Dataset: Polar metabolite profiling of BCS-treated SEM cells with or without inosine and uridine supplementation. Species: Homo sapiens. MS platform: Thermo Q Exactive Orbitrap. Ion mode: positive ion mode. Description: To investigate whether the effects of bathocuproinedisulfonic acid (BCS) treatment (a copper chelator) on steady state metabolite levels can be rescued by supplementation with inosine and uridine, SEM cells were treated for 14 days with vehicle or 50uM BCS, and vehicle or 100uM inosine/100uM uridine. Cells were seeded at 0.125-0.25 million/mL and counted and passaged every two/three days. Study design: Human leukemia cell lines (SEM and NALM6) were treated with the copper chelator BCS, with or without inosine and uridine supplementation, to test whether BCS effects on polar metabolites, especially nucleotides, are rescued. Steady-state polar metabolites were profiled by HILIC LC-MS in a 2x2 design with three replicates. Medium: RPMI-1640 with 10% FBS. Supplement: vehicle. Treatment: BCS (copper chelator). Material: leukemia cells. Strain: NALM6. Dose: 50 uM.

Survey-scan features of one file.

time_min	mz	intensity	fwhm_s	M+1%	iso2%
9.40	337.087	7.1e5	17	-	-
9.40	204.050	5.8e5	13	-	-
9.40	128.034	5.7e5	86	-	-
9.40	262.103	4.3e5	24	-	-
9.40	164.055	2.4e5	25	-	-
9.40	307.077	2.3e5	13	-	-
9.40	211.169	1.6e5	87	-	-
9.40	410.129	1.6e5	35	-	-
9.40	318.080	1.3e5	21	-	-
9.40	155.107	1.2e5	13	-	-
9.40	114.066	9.3e4	26	-	-
9.42	112.039	9.7e5	88	-	-
9.42	428.084	5.6e5	16	-	-
9.42	442.085	4.7e5	19	-	-
9.42	285.094	3.2e5	195	-	-
9.42	607.101	2.0e5	12	-	-
9.42	154.050	1.6e5	27	-	-
9.42	297.134	1.4e5	121	-	-
9.42	188.055	1.3e5	13	-	-
9.42	524.106	1.0e5	27	-	-
9.44	260.076	1.0e6	6	-	-
9.44	365.082	9.9e5	5	-	-
9.44	402.087	8.8e5	5	-	-
9.44	324.092	7.9e5	17	-	-
9.44	384.076	7.4e5	7	-	-
9.44	289.054	7.3e5	25	-	-
9.44	276.071	6.9e5	13	-	-
9.44	295.113	6.7e5	6	-	-
9.44	340.087	6.7e5	10	-	-
9.44	303.082	6.3e5	5	-	-
9.44	206.066	5.2e5	25	-	-
9.44	366.066	4.6e5	6	-	-
9.44	339.103	4.5e5	7	-	-
9.44	304.066	4.5e5	24	-	-
9.44	247.092	4.3e5	5	-	-
9.44	368.082	3.9e5	36	-	-
9.44	242.066	3.4e5	12	-	-
9.44	405.113	2.2e5	14	-	-
9.44	195.076	2.2e5	27	-	-
9.44	273.071	2.0e5	18	-	-
9.44	436.108	1.9e5	15	-	-
9.44	400.254	1.7e5	73	-	-
9.44	217.082	1.7e5	36	-	-
9.44	202.071	1.7e5	19	-	-
9.44	248.124	1.2e5	16	-	-
9.44	338.119	1.2e5	14	-	-
9.44	300.201	1.2e5	117	-	-
9.44	180.066	1.2e5	8	-	-
9.44	234.098	1.2e5	14	-	-
9.44	143.045	1.1e5	10	-	-
9.46	221.077	3.9e5	14	-	-
9.46	409.111	3.8e5	20	-	-
9.46	141.041	2.3e5	19	-	-
9.46	219.057	1.6e5	109	-	-
9.46	158.045	1.4e5	67	-	-
9.46	782.567	1.2e5	19	-	-
9.46	187.021	1.1e5	6	-	-
9.46	758.567	1.1e5	33	-	-
9.48	226.056	8.9e5	15	-	-
9.48	363.053	8.7e5	36	-	-
9.48	358.097	7.9e5	38	16	-
9.48	250.056	2.4e5	16	-	-
9.48	310.076	1.2e5	66	-	-
9.48	433.095	1.1e5	36	-	-
9.50	244.190	9.3e5	274	-	-
9.50	209.003	1.5e5	9	-	-
9.50	171.096	1.0e5	33	-	-
9.50	138.019	9.2e4	30	-	-
9.52	263.076	5.0e5	63	-	-
9.52	236.076	3.7e5	20	-	-
9.52	264.071	3.6e5	43	-	-
9.52	314.108	3.4e5	37	-	-
9.52	186.062	3.2e5	16	-	-
9.52	127.039	1.4e5	20	-	-
9.52	177.087	1.2e5	23	-	-
9.52	303.068	1.2e5	19	-	-
9.54	184.006	1.9e5	27	-	-
9.54	140.034	1.2e5	74	-	-
9.54	265.111	1.1e5	26	-	-
9.54	384.295	8.1e4	17	-	-
9.55	484.095	4.4e5	16	25	-
9.55	260.053	1.7e5	16	-	-
9.55	379.086	1.6e5	31	-	-
9.55	353.107	1.5e5	30	-	-
9.55	518.257	9.6e4	15	-	-
9.55	206.055	9.2e4	27	-	-
9.55	548.505	8.9e4	8	-	-
9.57	243.026	8.4e5	15	-	-
9.57	478.083	4.5e5	28	18	-
9.57	184.049	2.8e5	21	-	-
9.57	145.050	2.4e5	15	-	-
9.57	335.097	2.1e5	42	-	-
9.57	244.045	1.8e5	22	-	-
9.57	422.337	1.0e5	110	-	-
9.57	361.076	1.0e5	22	-	-
9.57	256.094	7.2e4	5	-	-
9.59	338.076	5.5e5	14	-	-
9.59	283.018	4.5e5	19	-	-
9.59	248.087	2.2e5	26	-	-
9.59	230.077	2.1e5	19	-	-
9.59	280.162	1.2e5	121	-	-
9.59	189.196	9.4e4	22	-	-
9.61	172.024	1.4e5	67	-	-
9.61	391.086	1.2e5	52	-	-
9.61	123.092	1.0e5	14	-	-
9.61	214.099	8.6e4	27	-	-
9.61	790.621	7.9e4	13	-	-
9.61	351.092	7.2e4	14	-	-
9.63	257.053	1.1e5	15	-	-
9.63	400.305	8.7e4	16	-	-
9.65	444.089	2.4e5	12	-	-
9.65	408.113	1.7e5	33	-	-
9.65	357.055	1.7e5	14	-	-
9.65	396.394	9.1e4	8	-	-
9.67	280.066	1.6e5	13	-	-
9.67	356.082	1.3e5	15	-	-
9.67	492.008	1.3e5	23	-	-
9.67	431.079	1.2e5	29	-	-
9.67	526.431	1.2e5	20	-	-
9.67	106.086	1.1e5	36	-	-
9.67	844.435	9.7e4	14	-	-
9.67	242.175	9.0e4	17	-	-
9.67	128.143	8.4e4	21	-	-
9.67	813.683	7.5e4	10	-	-
9.69	667.122	3.5e5	16	28	-
9.69	246.061	2.4e5	49	-	-
9.69	599.003	1.1e5	30	-	-
9.69	411.113	1.0e5	15	-	-
9.69	390.102	9.4e4	16	-	-
9.69	314.146	8.9e4	65	-	-
9.69	142.123	8.8e4	14	-	-
9.71	102.066	1.5e5	23	-	-
9.71	445.383	1.4e5	43	-	-
9.71	235.105	1.3e5	9	-	-
9.71	142.948	1.2e5	20	-	-
9.71	194.066	1.0e5	21	-	-
9.71	460.110	7.9e4	12	-	-
9.73	143.045	8.3e4	16	-	-
9.73	309.093	7.3e4	9	-	-
9.75	595.203	9.7e5	14	24	-
9.75	298.104	2.6e5	13	-	-
9.75	184.065	2.6e5	42	-	-
9.75	312.092	2.3e5	42	-	-
9.75	288.119	1.3e5	48	-	-
9.75	164.128	1.2e5	44	-	-
9.75	329.085	9.7e4	14	-	-
9.77	184.067	2.9e5	16	-	-
9.77	234.077	1.9e5	28	-	-
9.77	261.037	1.1e5	26	-	-
9.77	315.174	9.9e4	38	-	-
9.77	373.075	8.4e4	14	-	-
9.77	292.066	8.3e4	8	-	-
9.79	203.053	9.0e5	12	-	-
9.79	214.032	2.9e5	19	-	-
9.79	361.135	2.5e5	68	-	-
9.79	324.058	2.1e5	14	-	-
9.79	442.100	1.6e5	15	-	-
9.79	198.097	1.0e5	12	-	-
9.79	189.051	9.9e4	15	-	-
9.79	245.026	9.5e4	8	-	-
9.79	237.164	7.2e4	9	-	-
9.81	232.043	7.8e5	50	-	-
9.81	329.061	7.2e5	21	13	-
9.81	317.047	3.5e5	19	-	-
9.81	447.067	3.5e5	13	-	-
9.81	244.079	2.8e5	12	-	-
9.81	230.027	1.8e5	22	-	-
9.81	364.097	1.7e5	42	-	-
9.81	428.384	1.3e5	33	-	-
9.81	398.095	1.1e5	9	-	-
9.81	360.055	7.6e4	6	-	-
9.81	286.248	7.3e4	7	-	-
9.83	389.130	7.5e5	13	16	-
9.83	369.053	6.1e5	13	-	-
9.83	598.000	4.0e5	35	-	-
9.83	171.005	1.8e5	19	-	-
9.83	396.113	8.7e4	10	-	-
9.83	192.987	8.3e4	6	-	-
9.85	273.037	8.7e5	20	-	-
9.85	313.029	2.4e5	19	-	-
9.85	346.088	1.5e5	21	-	-
9.85	394.352	1.2e5	172	-	-
9.85	276.082	1.1e5	12	-	-
9.85	300.038	1.0e5	24	-	-
9.85	428.105	9.9e4	13	-	-
9.85	157.170	8.1e4	10	-	-
9.86	299.037	2.0e5	12	-	-
9.86	449.337	8.0e4	20	-	-
9.86	155.107	7.7e4	19	-	-
9.88	345.042	3.0e5	17	-	-
9.88	245.077	9.9e4	12	-	-
9.88	570.457	8.2e4	12	-	-
9.90	318.081	3.0e5	16	-	-
9.90	341.090	1.5e5	22	-	-
9.90	243.061	8.7e4	14	-	-
9.92	363.032	2.3e5	16	-	-
9.92	281.026	1.6e5	13	-	-
9.92	405.113	1.5e5	26	-	-
9.92	327.032	9.4e4	16	-	-
9.92	283.175	7.8e4	28	-	-
